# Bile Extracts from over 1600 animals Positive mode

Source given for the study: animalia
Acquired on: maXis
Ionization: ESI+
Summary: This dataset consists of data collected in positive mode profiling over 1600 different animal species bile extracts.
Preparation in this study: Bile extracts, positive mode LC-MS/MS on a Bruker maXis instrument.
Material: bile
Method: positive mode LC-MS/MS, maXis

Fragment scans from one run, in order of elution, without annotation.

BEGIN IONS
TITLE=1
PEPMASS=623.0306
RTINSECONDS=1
623.0336 999
540.0063 944
477.9864 345
558.0177 316
475.9933 219
393.9704 200
455.9849 193
413.9766 156
415.9697 123
541.0067 117
331.9531 110
457.9820 84
351.9576 79
289.9410 70
478.9908 54
287.9470 47
290.9240 47
353.9539 45
END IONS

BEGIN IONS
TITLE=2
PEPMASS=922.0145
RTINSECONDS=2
922.0146 999
790.0038 67
299.0983 46
END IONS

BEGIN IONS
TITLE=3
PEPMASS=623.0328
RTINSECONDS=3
623.0319 999
540.0037 935
477.9895 354
558.0191 315
393.9712 184
455.9870 179
475.9953 172
415.9709 138
413.9781 130
331.9541 115
541.0043 109
351.9590 98
289.9371 70
457.9820 55
290.9289 51
478.9901 48
559.0225 45
353.9597 45
END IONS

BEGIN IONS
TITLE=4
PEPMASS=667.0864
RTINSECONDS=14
226.9489 999
622.0286 750
242.9241 603
158.9643 271
362.9233 222
258.8951 173
190.9168 163
200.9525 143
295.0023 143
621.9102 137
623.0334 130
122.9220 125
244.9227 106
296.0153 105
430.9037 104
258.8667 100
269.9924 91
174.9388 86
END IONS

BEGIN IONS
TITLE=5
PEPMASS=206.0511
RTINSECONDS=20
178.0485 999
132.0421 498
179.0464 110
160.0325 107
144.1374 78
104.0515 70
132.1112 68
178.0069 68
140.0690 67
144.1128 56
161.0451 47
145.1348 46
180.0576 46
132.0919 45
END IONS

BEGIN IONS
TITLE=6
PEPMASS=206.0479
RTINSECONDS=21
178.0474 999
132.0423 781
144.1360 129
161.0515 86
133.0467 80
177.9816 77
140.0668 71
104.0471 68
179.0549 65
160.0777 59
160.0562 53
END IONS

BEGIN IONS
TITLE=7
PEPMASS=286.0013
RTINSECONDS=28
178.0476 999
179.0514 284
160.0414 140
177.0328 127
206.0391 117
205.0361 113
152.0492 104
140.0667 102
258.0015 94
160.0229 71
132.0372 70
190.0774 61
158.1455 60
202.1374 55
151.0801 49
167.0766 49
211.1792 49
121.0255 44
END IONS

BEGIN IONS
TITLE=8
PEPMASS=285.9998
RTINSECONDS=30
178.0486 999
206.0450 273
132.0437 145
205.0326 117
179.0533 114
207.0428 87
152.0485 83
177.0357 69
206.0109 67
258.0027 62
180.0546 48
179.0194 48
269.1173 47
249.9697 43
140.0680 43
142.0678 41
130.0894 39
284.1762 39
END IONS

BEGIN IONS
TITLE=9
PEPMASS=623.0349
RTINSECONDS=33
540.0075 999
623.0281 845
558.0215 419
477.9889 393
475.9950 317
455.9871 242
413.9777 206
393.9696 200
415.9764 151
331.9459 141
541.0106 100
353.9503 99
289.9426 83
351.9521 80
329.9543 76
287.9445 65
457.9838 64
245.9368 63
END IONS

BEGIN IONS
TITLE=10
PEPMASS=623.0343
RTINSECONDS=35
540.0056 999
623.0336 906
477.9904 473
558.0203 352
475.9888 270
393.9696 264
413.9737 204
455.9862 191
541.0121 184
331.9521 179
415.9707 138
373.9648 103
353.9558 88
351.9548 78
478.9935 78
333.9499 77
559.0249 69
289.9426 66
END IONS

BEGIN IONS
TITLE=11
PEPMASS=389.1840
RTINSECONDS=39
309.2232 999
250.1502 231
310.2316 173
194.1329 136
149.0245 127
277.2021 125
218.1189 117
250.0098 104
328.0844 72
130.0916 56
242.9984 56
176.0817 55
310.1824 55
251.1594 53
231.0805 52
162.0263 49
180.1147 49
208.1115 45
END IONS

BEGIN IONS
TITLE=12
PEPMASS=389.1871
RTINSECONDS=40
309.2260 999
310.2335 180
250.1444 173
194.1274 156
277.2062 116
149.0236 106
218.1265 104
278.2029 89
152.0795 62
251.1586 60
346.0648 55
250.0067 42
189.0893 41
218.1614 38
176.0669 37
191.0699 35
218.1017 35
260.0824 35
END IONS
